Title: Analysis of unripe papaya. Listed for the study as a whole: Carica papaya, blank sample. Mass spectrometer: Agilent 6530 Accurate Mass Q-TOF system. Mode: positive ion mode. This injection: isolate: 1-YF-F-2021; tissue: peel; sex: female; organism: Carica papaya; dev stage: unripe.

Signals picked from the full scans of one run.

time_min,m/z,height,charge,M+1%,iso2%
10.21,204.986,1.3e3,-,-,-
10.22,186.962,2.0e3,-,-,-
10.23,131.930,2.1e3,-,-,-
10.26,191.954,2.1e3,-,-,-
10.27,126.966,1.3e3,-,-,-
10.29,139.965,2.2e3,-,-,-
10.29,99.968,1.6e3,-,-,-
10.29,116.053,1.6e3,-,-,-
10.29,143.958,1.5e3,-,-,-
10.30,142.053,1.4e3,-,-,-
10.30,959.965,2.3e3,-,-,-
10.32,139.967,1.5e3,-,-,-
10.33,249.995,3.0e3,-,-,-
10.34,176.028,1.7e3,-,-,-
10.36,130.926,1.5e3,-,-,-
10.37,186.962,1.8e3,-,-,-
10.40,111.984,1.5e3,-,-,-
10.41,100.932,1.5e3,-,-,-
10.42,249.995,2.3e3,-,-,-
10.43,131.930,1.4e3,-,-,-
10.44,100.936,1.3e3,-,-,-
10.45,143.033,1.2e3,-,-,-
10.46,172.973,1.4e3,-,-,-
10.49,204.983,1.4e3,-,-,-
10.49,189.963,1.3e3,-,-,-
10.50,156.971,1.3e3,-,-,-
10.51,925.024,1.2e3,-,-,-
10.53,154.967,1.5e3,-,-,-
10.53,189.972,1.3e3,-,-,-
10.54,131.930,1.6e3,-,-,-
10.54,143.960,1.6e3,-,-,-
10.55,172.973,1.6e3,-,-,-
10.55,142.962,2.5e3,-,-,-
10.55,114.982,2.0e3,-,-,-
10.56,140.956,3.1e3,-,-,-
10.56,112.957,1.8e3,-,-,-
10.58,102.012,1.3e3,-,-,-
10.58,99.927,1.3e3,-,-,-
10.59,139.967,1.7e3,-,-,-
10.59,100.933,1.5e3,-,-,-
